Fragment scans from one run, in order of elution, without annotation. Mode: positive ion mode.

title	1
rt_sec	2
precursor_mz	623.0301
#m/z	I(rel)
125.994	14.9
148.942	15.9
269.940	13.0
331.949	12.8
351.652	14.0
393.970	27.0
395.960	20.9
415.969	27.6
416.947	19.7
455.985	22.2
456.085	16.3
475.989	38.3
477.990	34.1
540.005	87.7
541.006	12.4
542.002	13.6
558.014	29.3
623.031	100.0

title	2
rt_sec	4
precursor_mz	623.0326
#m/z	I(rel)
99.992	6.4
125.996	6.5
203.991	6.4
289.939	8.1
291.937	16.5
331.954	12.8
373.966	9.9
393.970	10.8
413.974	10.7
415.976	15.7
416.949	8.5
455.991	11.6
475.990	19.9
477.989	28.6
540.006	100.0
558.017	24.1
580.114	6.3
623.035	42.7

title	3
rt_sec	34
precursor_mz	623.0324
#m/z	I(rel)
99.998	11.1
226.977	16.6
274.939	18.8
287.948	12.9
331.958	12.9
351.964	16.6
393.970	18.0
411.984	17.3
413.979	21.0
415.971	14.2
435.985	13.8
455.986	17.7
457.988	17.8
477.987	29.0
494.005	13.5
540.002	63.3
558.016	29.4
623.031	100.0

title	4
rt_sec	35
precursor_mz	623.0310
#m/z	I(rel)
168.004	9.5
229.963	10.8
270.986	11.6
289.941	20.9
331.950	12.6
332.934	9.4
393.969	15.4
413.980	20.9
415.971	19.1
455.985	13.6
456.987	12.2
475.989	18.4
477.993	53.7
479.974	10.9
540.005	100.0
558.017	31.7
559.013	10.5
623.031	93.1

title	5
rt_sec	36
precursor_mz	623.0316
#m/z	I(rel)
205.966	17.3
247.939	12.0
247.989	26.2
312.935	11.5
353.952	13.5
386.083	11.8
411.980	11.5
413.983	20.7
416.961	16.4
455.987	12.7
475.991	13.5
477.987	41.5
496.002	17.6
540.004	86.5
541.001	15.1
558.010	13.9
602.026	11.7
623.031	100.0

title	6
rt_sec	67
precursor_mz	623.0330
#m/z	I(rel)
125.991	17.8
245.937	15.6
269.942	10.5
311.948	13.4
332.961	12.6
333.940	13.5
351.958	34.4
393.973	12.8
413.970	12.9
415.972	12.5
433.976	15.0
457.981	20.2
475.991	16.6
477.991	42.1
540.005	100.0
541.016	17.2
558.015	23.3
623.031	78.2

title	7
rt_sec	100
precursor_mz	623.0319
#m/z	I(rel)
167.021	12.4
274.947	15.1
320.848	12.1
327.954	11.7
333.949	11.9
352.988	12.8
393.971	20.6
395.964	13.7
413.971	17.7
415.974	16.0
455.984	24.3
475.991	22.5
477.992	47.5
488.889	12.9
540.006	100.0
541.004	12.8
558.014	24.5
623.032	92.7

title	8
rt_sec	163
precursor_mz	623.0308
#m/z	I(rel)
136.060	14.0
331.952	33.2
350.940	13.6
351.962	20.2
353.953	16.2
373.971	14.8
393.968	33.0
395.968	15.6
413.975	29.4
416.955	16.6
455.988	19.8
475.994	15.4
477.988	40.5
494.007	17.4
540.008	100.0
541.009	13.4
558.020	13.4
623.030	84.4

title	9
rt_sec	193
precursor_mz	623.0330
#m/z	I(rel)
147.024	28.9
155.078	22.4
252.120	22.1
317.195	21.7
331.962	27.0
353.930	23.3
372.112	21.4
393.966	27.0
397.204	21.4
413.234	43.8
455.986	35.4
456.982	31.0
466.546	23.0
477.986	48.5
540.009	100.0
558.015	41.9
559.030	24.8
623.034	99.7

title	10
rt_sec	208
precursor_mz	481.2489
#m/z	I(rel)
112.090	14.9
142.955	13.6
173.055	13.4
185.126	16.1
185.171	13.8
223.088	13.6
227.061	12.2
237.169	13.8
252.120	100.0
253.125	40.1
260.117	12.8
263.107	12.0
267.145	14.9
273.057	13.8
315.056	12.4
339.074	13.4
361.029	14.3
377.202	14.3

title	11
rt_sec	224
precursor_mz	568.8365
#m/z	I(rel)
86.100	12.6
120.080	14.7
201.122	17.3
203.117	14.5
230.114	100.0
262.160	16.6
321.132	14.0
328.233	13.8
330.150	15.7
351.152	17.1
369.210	15.9
394.088	15.2
398.203	16.1
462.766	14.7
477.163	13.5
484.284	16.4
506.484	14.5
537.238	13.3

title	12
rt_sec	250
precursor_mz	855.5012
#m/z	I(rel)
101.062	15.7
156.990	15.7
237.044	16.0
263.141	14.2
280.164	14.7
281.140	13.2
338.825	14.0
360.194	100.0
361.195	31.7
375.217	13.2
384.811	12.9
397.242	36.3
427.288	15.0
496.312	45.7
593.409	13.2
634.992	17.3
814.408	12.9
855.499	29.2

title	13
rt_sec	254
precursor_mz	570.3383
#m/z	I(rel)
102.068	13.9
157.105	12.7
161.023	17.4
168.138	13.2
177.087	12.9
184.074	100.0
185.074	20.7
193.094	16.7
197.125	11.8
202.113	15.3
216.882	14.6
223.011	12.7
230.999	14.8
283.150	12.0
312.953	13.6
358.846	14.4
380.080	14.1
473.300	12.0

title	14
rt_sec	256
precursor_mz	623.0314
#m/z	I(rel)
125.994	22.2
287.974	14.4
288.932	17.9
329.961	18.5
331.960	15.5
351.948	24.6
391.970	15.3
393.968	43.6
413.976	28.6
455.990	17.9
457.974	15.5
475.994	51.4
477.990	38.6
539.942	17.0
540.007	100.0
541.016	14.2
558.019	23.5
623.033	83.6

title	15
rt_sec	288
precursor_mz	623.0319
#m/z	I(rel)
117.099	16.0
331.954	23.2
349.988	19.8
350.126	16.4
354.935	18.3
354.978	16.4
393.969	38.5
395.963	17.5
413.977	38.5
414.965	20.9
415.972	31.5
455.991	34.7
475.996	33.2
477.987	71.1
534.322	16.2
540.008	98.4
558.019	47.9
623.037	100.0

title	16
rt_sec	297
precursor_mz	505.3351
#m/z	I(rel)
91.053	15.9
163.027	10.7
183.097	12.0
223.062	11.3
223.091	14.1
253.074	11.3
279.131	11.7
289.061	13.5
317.046	13.3
327.937	11.1
337.129	14.8
359.162	11.5
363.091	12.4
371.200	10.0
387.201	12.0
432.122	11.7
503.073	13.9
505.334	100.0

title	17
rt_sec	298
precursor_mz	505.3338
#m/z	I(rel)
123.083	9.7
124.119	15.7
171.063	11.7
173.042	10.8
193.118	15.9
195.107	11.9
223.127	13.5
233.209	9.7
261.218	12.8
287.108	13.0
308.940	10.2
318.921	11.5
319.169	11.0
376.928	10.8
412.050	11.7
413.047	13.2
501.527	10.2
505.334	100.0

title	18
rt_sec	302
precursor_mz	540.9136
#m/z	I(rel)
153.000	28.1
181.065	18.9
200.954	30.7
201.963	15.5
202.954	45.3
210.067	73.4
211.072	13.1
352.946	100.0
353.086	14.6
353.951	41.3
354.944	63.4
355.944	28.8
379.032	89.5
380.029	34.9
381.030	86.4
382.037	19.7
538.911	21.0
540.915	50.4

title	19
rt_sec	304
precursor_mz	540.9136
#m/z	I(rel)
121.029	16.6
153.001	20.5
200.957	19.3
202.952	17.1
209.057	13.1
210.068	40.6
352.947	83.3
353.950	15.5
354.947	76.1
355.949	14.5
379.033	100.0
380.034	18.4
381.030	98.7
382.034	25.9
442.923	9.0
460.950	10.9
538.912	15.5
540.914	40.6

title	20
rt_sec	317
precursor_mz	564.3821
#m/z	I(rel)
123.123	27.8
140.146	37.0
184.084	25.9
202.119	37.0
209.045	34.6
217.152	39.5
249.112	30.3
292.859	27.8
341.131	37.7
369.219	46.9
388.921	29.6
415.111	31.5
449.146	35.2
456.736	51.9
457.144	34.0
479.233	27.2
520.889	30.9
564.381	100.0

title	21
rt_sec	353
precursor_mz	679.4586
#m/z	I(rel)
124.119	10.5
125.105	7.9
138.906	7.6
141.013	9.4
190.959	9.2
202.105	8.2
279.124	9.4
294.934	8.4
315.155	13.0
318.353	9.8
333.203	8.7
348.083	8.7
423.168	9.5
437.193	18.4
622.025	17.6
629.180	9.8
648.270	10.6
679.466	100.0

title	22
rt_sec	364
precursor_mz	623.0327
#m/z	I(rel)
120.080	8.3
125.993	7.9
190.970	8.3
208.973	9.4
247.930	12.2
285.238	7.9
305.039	8.3
393.975	21.5
437.194	14.3
455.992	13.2
456.033	9.3
475.990	15.5
477.984	21.8
478.037	8.0
540.004	40.1
541.008	11.9
558.016	19.1
623.036	100.0

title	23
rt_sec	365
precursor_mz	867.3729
#m/z	I(rel)
185.153	3.5
231.165	3.8
272.334	3.5
315.730	3.5
437.193	22.8
438.191	4.8
449.234	4.4
451.795	4.3
452.201	3.7
453.167	100.0
454.175	27.2
454.226	3.9
455.171	15.5
456.172	6.8
456.684	4.0
609.707	3.5
639.071	3.9
698.619	3.7

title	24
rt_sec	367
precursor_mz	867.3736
#m/z	I(rel)
119.022	2.4
309.241	4.2
394.034	2.5
408.737	2.3
415.192	2.8
437.194	10.0
438.199	3.3
443.238	2.9
449.209	2.7
453.168	100.0
454.171	25.3
454.234	3.4
455.171	19.8
456.170	3.1
470.199	2.8
546.317	2.6
605.550	3.5
787.998	2.8

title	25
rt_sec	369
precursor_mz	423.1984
#m/z	I(rel)
128.967	9.4
131.000	9.2
163.121	9.8
193.199	11.2
197.016	8.9
202.103	12.0
215.112	12.2
222.937	10.5
276.969	11.2
277.013	14.3
280.977	10.6
285.248	23.7
289.008	23.2
307.009	17.1
311.138	11.0
321.005	20.2
324.054	12.2
423.199	100.0

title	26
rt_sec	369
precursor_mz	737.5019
#m/z	I(rel)
104.860	13.1
117.095	15.4
151.009	14.4
184.071	11.4
201.089	12.9
291.225	14.6
324.000	12.5
362.742	11.2
437.191	98.1
438.198	42.5
439.203	19.2
453.195	13.1
470.970	12.3
527.885	14.6
557.262	15.9
623.062	15.2
729.936	19.0
737.503	100.0

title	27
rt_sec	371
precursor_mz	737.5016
#m/z	I(rel)
117.091	7.4
119.093	7.3
123.081	6.7
151.016	6.9
297.140	7.2
311.005	6.2
313.925	6.8
324.143	7.8
437.194	100.0
438.198	42.3
439.203	10.0
467.125	6.2
530.080	6.6
576.834	6.7
588.952	6.6
682.323	6.6
684.552	7.2
737.504	63.2

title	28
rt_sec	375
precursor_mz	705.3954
#m/z	I(rel)
142.936	11.2
156.983	11.0
177.106	12.7
185.164	11.2
227.142	15.9
235.074	11.0
308.221	15.1
343.131	11.6
402.783	14.7
409.718	11.6
433.032	11.6
437.120	13.8
437.192	100.0
437.253	12.1
438.197	30.6
565.495	11.4
580.125	15.5
632.096	11.9

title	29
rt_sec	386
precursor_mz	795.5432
#m/z	I(rel)
175.135	20.7
219.172	10.5
231.129	10.9
319.007	8.9
379.217	8.5
414.128	8.2
437.187	8.2
451.166	9.1
515.766	10.9
517.732	9.4
599.021	9.8
613.262	12.0
617.261	9.4
630.063	11.8
659.311	9.1
723.073	8.5
751.261	8.3
795.541	100.0

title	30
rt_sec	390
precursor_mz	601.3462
#m/z	I(rel)
109.101	2.5
121.108	2.4
155.011	3.4
165.125	2.8
301.197	2.4
322.273	5.9
323.159	100.0
323.203	4.1
324.162	11.1
324.200	3.9
325.163	5.5
333.217	2.4
339.205	2.6
339.290	13.9
340.289	2.8
421.163	2.4
467.013	2.7
561.008	2.2

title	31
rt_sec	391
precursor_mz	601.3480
#m/z	I(rel)
84.046	3.5
104.109	4.4
139.115	4.2
155.017	3.6
157.125	3.9
162.054	3.7
282.282	8.9
301.174	4.0
321.166	5.4
322.271	10.6
322.967	3.6
323.161	100.0
324.165	18.4
326.179	4.2
334.118	3.4
339.285	8.6
341.171	3.4
483.244	5.8

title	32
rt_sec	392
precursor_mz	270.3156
#m/z	I(rel)
84.085	15.4
86.037	14.7
156.179	19.6
158.191	39.6
159.075	23.3
159.192	11.6
172.075	14.5
184.075	27.7
186.092	11.0
191.160	11.4
202.079	16.5
233.058	13.0
270.315	100.0

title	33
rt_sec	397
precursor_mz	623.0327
#m/z	I(rel)
173.037	24.9
265.010	28.3
265.126	24.2
283.022	38.5
290.926	34.0
292.920	27.2
293.349	27.9
322.271	35.1
337.184	28.3
394.270	24.5
413.982	26.4
414.971	42.7
415.973	27.5
476.003	39.3
540.008	100.0
541.009	34.0
558.024	60.0
623.032	91.7

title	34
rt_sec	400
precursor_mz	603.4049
#m/z	I(rel)
55.988	8.5
167.031	8.1
198.142	8.1
213.959	11.0
266.890	8.3
267.124	9.1
282.288	10.9
305.178	7.9
324.136	7.4
341.288	10.1
361.225	12.8
449.175	14.3
453.999	11.2
469.155	7.9
505.224	8.3
555.021	7.6
586.345	9.3
603.408	100.0

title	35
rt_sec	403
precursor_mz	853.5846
#m/z	I(rel)
131.004	11.9
175.147	12.7
253.219	12.7
256.144	15.0
257.042	10.4
322.167	12.1
322.274	11.7
438.496	10.0
440.125	10.6
503.256	10.2
518.308	11.9
728.138	12.7
738.560	11.3
740.971	11.7
779.305	11.7
807.978	15.9
850.620	10.7
853.589	100.0

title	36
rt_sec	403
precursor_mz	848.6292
#m/z	I(rel)
117.092	100.0
117.998	13.8
124.991	13.8
175.135	35.1
233.173	27.4
249.001	14.3
273.201	13.6
313.333	12.9
457.173	14.5
460.241	13.4
492.694	16.7
498.247	13.8
518.320	21.1
519.340	27.0
524.269	21.3
661.654	13.4
682.167	13.8
807.996	16.2

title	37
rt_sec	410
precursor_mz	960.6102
#m/z	I(rel)
216.068	5.7
228.260	5.2
317.241	5.0
339.288	60.4
340.292	12.8
344.317	5.0
419.261	6.5
437.261	5.0
451.267	5.9
462.294	21.3
463.296	7.3
479.328	5.8
480.125	5.4
480.307	100.0
481.312	25.9
482.314	13.3
524.264	8.5
544.360	5.9

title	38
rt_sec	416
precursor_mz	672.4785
#m/z	I(rel)
51.041	7.5
80.948	6.9
118.138	7.4
123.006	7.3
131.002	6.9
214.099	8.6
276.692	7.4
307.171	6.5
319.070	8.3
319.224	100.0
320.229	29.8
320.328	7.5
374.674	8.8
376.246	49.5
377.244	10.8
378.199	11.0
379.210	17.1
393.126	7.2

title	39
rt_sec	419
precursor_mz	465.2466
#m/z	I(rel)
136.076	11.5
144.046	5.5
147.039	6.7
155.012	5.3
198.967	5.9
212.983	6.6
231.180	5.9
235.007	5.7
266.949	6.0
273.106	5.6
280.122	5.3
291.222	6.5
327.297	5.9
334.692	5.4
392.193	5.4
437.182	6.9
463.340	7.5
465.244	100.0

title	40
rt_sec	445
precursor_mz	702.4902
#m/z	I(rel)
89.061	19.9
184.077	20.6
259.169	19.6
262.074	21.8
267.199	19.3
294.136	18.4
314.027	17.4
322.217	22.5
342.292	27.5
375.259	17.4
380.367	26.6
384.277	21.8
405.272	19.6
406.255	100.0
407.266	55.7
422.192	19.0
428.337	18.7
700.434	18.4

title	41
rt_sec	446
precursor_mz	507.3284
#m/z	I(rel)
106.965	11.9
123.116	14.0
127.042	15.7
136.056	17.7
143.088	13.0
145.126	14.5
156.078	11.5
158.113	14.0
183.095	12.5
231.083	13.2
256.262	13.0
287.155	15.3
335.193	14.0
345.262	12.5
389.116	11.7
462.268	16.4
505.289	12.3
507.327	100.0

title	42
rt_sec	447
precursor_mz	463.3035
#m/z	I(rel)
95.088	17.3
111.049	11.3
127.040	14.9
149.112	13.0
169.010	16.1
199.123	12.2
265.110	13.4
282.285	17.0
307.157	12.2
312.328	13.4
319.227	11.7
323.299	15.1
353.197	11.3
371.200	21.6
382.269	13.2
420.421	15.1
434.178	12.7
463.303	100.0

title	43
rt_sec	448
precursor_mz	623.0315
#m/z	I(rel)
102.070	20.1
168.009	16.5
184.072	31.0
186.114	20.1
221.166	20.1
285.245	21.8
289.948	24.3
413.980	16.5
455.987	36.9
466.357	19.3
475.991	25.7
477.984	28.8
492.822	23.2
540.005	100.0
541.012	23.2
558.014	39.4
559.029	20.4
623.024	54.2

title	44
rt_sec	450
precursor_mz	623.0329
#m/z	I(rel)
161.140	19.1
207.043	15.3
290.927	18.4
311.942	15.8
319.219	43.1
320.233	25.0
345.237	16.6
351.962	28.1
352.951	23.7
415.964	16.6
434.986	26.0
457.994	15.8
475.992	16.3
540.005	100.0
558.019	37.0
619.440	24.0
620.447	20.9
623.028	86.7

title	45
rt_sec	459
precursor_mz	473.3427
#m/z	I(rel)
85.041	11.5
113.092	9.8
140.066	11.7
151.128	10.4
193.045	12.1
212.068	10.2
213.078	10.4
219.113	11.3
219.204	12.5
302.126	9.8
325.200	11.3
345.241	9.8
346.312	10.8
361.237	11.3
393.190	12.7
399.279	9.8
403.241	10.6
473.345	100.0

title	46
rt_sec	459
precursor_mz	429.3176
#m/z	I(rel)
144.081	6.0
159.082	6.9
161.074	6.2
186.978	6.6
192.137	7.4
226.944	8.2
228.108	6.4
233.037	6.2
236.130	6.0
285.111	7.2
302.175	6.9
325.333	7.4
335.173	6.0
339.220	10.3
354.842	6.4
381.733	6.5
393.174	7.2
429.317	100.0

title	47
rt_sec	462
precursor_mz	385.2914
#m/z	I(rel)
107.088	7.9
165.090	5.5
181.054	5.2
184.070	7.5
193.196	6.8
197.008	5.8
207.038	5.7
233.033	6.3
238.080	7.0
238.119	5.8
251.040	6.8
312.992	7.0
315.187	6.4
323.982	6.9
324.320	6.3
327.074	10.2
365.314	6.2
385.292	100.0

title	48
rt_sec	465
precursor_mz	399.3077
#m/z	I(rel)
109.064	10.9
130.026	15.1
131.084	10.6
135.120	12.3
147.118	11.3
149.020	16.0
151.075	11.6
159.028	13.0
160.119	11.8
233.152	10.9
257.049	17.9
264.263	13.9
265.713	18.9
333.958	13.2
339.226	12.7
343.216	17.2
353.324	11.1
399.307	100.0

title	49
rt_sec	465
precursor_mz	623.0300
#m/z	I(rel)
247.931	11.7
279.157	10.0
310.942	10.8
321.240	100.0
322.242	19.6
323.255	23.0
331.955	9.5
335.970	10.0
413.981	11.0
415.974	14.1
416.962	12.6
477.989	18.4
496.000	10.4
540.005	38.7
541.004	11.4
558.008	14.7
620.438	12.1
623.035	45.0

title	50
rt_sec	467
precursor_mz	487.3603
#m/z	I(rel)
113.095	8.3
120.082	7.1
136.053	6.5
177.090	6.9
185.050	6.8
194.131	7.1
210.112	8.7
282.258	6.4
311.299	7.5
317.209	7.9
321.354	7.6
342.178	7.1
343.218	8.0
362.288	8.0
363.280	6.8
399.327	7.2
485.354	7.9
487.360	100.0

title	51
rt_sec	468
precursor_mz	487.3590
#m/z	I(rel)
89.065	5.6
106.072	6.5
107.088	6.2
125.004	7.0
133.061	5.8
134.071	5.5
139.114	7.0
155.078	6.1
177.090	6.6
199.213	7.3
231.134	6.3
317.215	5.5
321.236	6.2
337.206	5.9
339.092	7.1
340.323	5.8
349.315	5.6
487.359	100.0

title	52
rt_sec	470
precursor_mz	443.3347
#m/z	I(rel)
102.089	9.4
142.948	15.8
149.134	11.4
181.119	15.0
208.132	8.6
210.138	9.3
227.142	9.5
252.878	9.7
279.157	13.1
283.265	12.3
284.270	7.6
336.276	8.2
340.318	9.1
368.348	8.9
399.236	8.9
440.422	8.5
441.334	8.6
443.336	100.0

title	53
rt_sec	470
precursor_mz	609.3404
#m/z	I(rel)
164.154	15.0
184.072	11.2
185.080	12.5
206.886	10.1
221.175	11.5
223.059	10.6
262.225	11.4
263.162	12.1
267.267	10.3
287.061	10.1
290.208	12.1
311.252	14.5
343.228	17.0
343.286	13.0
351.369	12.5
361.216	10.6
467.376	15.0
609.339	100.0

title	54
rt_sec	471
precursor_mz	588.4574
#m/z	I(rel)
95.088	9.6
121.062	9.9
163.073	8.8
169.103	8.5
177.131	8.5
218.049	8.2
273.076	10.8
279.111	8.2
290.215	14.1
299.059	9.0
321.240	100.0
322.247	17.3
323.276	9.6
342.325	10.9
343.215	9.1
345.245	8.2
397.236	8.8
406.237	8.5

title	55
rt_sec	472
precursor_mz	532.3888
#m/z	I(rel)
99.078	30.4
101.062	29.8
108.084	33.0
117.092	100.0
137.107	68.0
144.096	31.9
157.124	48.2
164.928	34.0
176.131	59.7
213.068	38.7
231.153	33.0
267.199	33.0
281.144	32.5
291.221	32.5
365.192	45.0
367.270	47.1
425.327	31.9
532.394	66.5

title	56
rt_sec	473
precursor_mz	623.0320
#m/z	I(rel)
81.074	35.0
261.125	43.3
321.242	100.0
322.249	40.5
370.079	31.1
376.244	32.7
393.976	40.2
415.972	52.4
435.995	31.5
475.989	31.1
477.986	55.5
525.366	42.9
525.420	31.5
540.004	79.1
542.004	31.1
558.013	55.5
620.440	48.8
623.030	90.6

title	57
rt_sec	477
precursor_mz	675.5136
#m/z	I(rel)
164.939	10.0
184.072	26.7
204.105	9.0
231.068	8.9
286.145	9.2
313.305	9.4
321.241	100.0
322.240	43.8
343.219	13.1
355.318	9.7
376.243	24.6
377.264	26.8
378.260	12.1
394.211	9.5
443.246	8.2
459.258	10.3
469.087	9.0
607.388	9.2

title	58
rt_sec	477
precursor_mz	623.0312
#m/z	I(rel)
184.075	22.2
203.098	20.7
274.942	18.7
290.932	20.5
321.243	23.3
322.250	28.5
351.209	29.1
353.952	24.8
393.967	52.2
394.975	19.6
413.976	29.4
415.974	30.8
455.988	19.9
477.984	40.9
540.009	59.9
541.009	21.3
558.014	43.5
623.029	100.0

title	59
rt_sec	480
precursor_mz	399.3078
#m/z	I(rel)
95.086	8.5
123.120	8.8
136.048	10.3
137.129	7.6
139.060	8.4
149.065	10.5
183.108	9.4
193.071	12.2
257.189	8.1
267.095	7.9
269.843	7.6
271.204	8.5
285.109	8.5
343.211	7.8
359.252	8.2
381.255	8.8
397.237	12.8
399.309	100.0

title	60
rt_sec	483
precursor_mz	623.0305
#m/z	I(rel)
137.122	26.3
142.950	26.7
170.990	30.7
195.104	26.7
257.103	29.5
290.930	26.7
299.138	28.7
331.956	27.1
365.158	26.3
413.972	31.9
475.977	56.2
477.988	55.8
540.003	49.4
541.014	29.9
558.017	27.5
559.014	55.8
619.432	41.4
623.033	100.0

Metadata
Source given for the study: Homo sapiens
Acquired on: maXis
Preparation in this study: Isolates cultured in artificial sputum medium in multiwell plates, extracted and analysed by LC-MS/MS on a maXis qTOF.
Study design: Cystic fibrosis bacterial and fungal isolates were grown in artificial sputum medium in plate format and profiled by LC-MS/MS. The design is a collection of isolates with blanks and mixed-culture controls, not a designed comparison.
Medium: artificial sputum medium
Material: culture
Dataset: CF Strains ASM Media
Tags: Cystic Fibrosis, isolates, pathogen
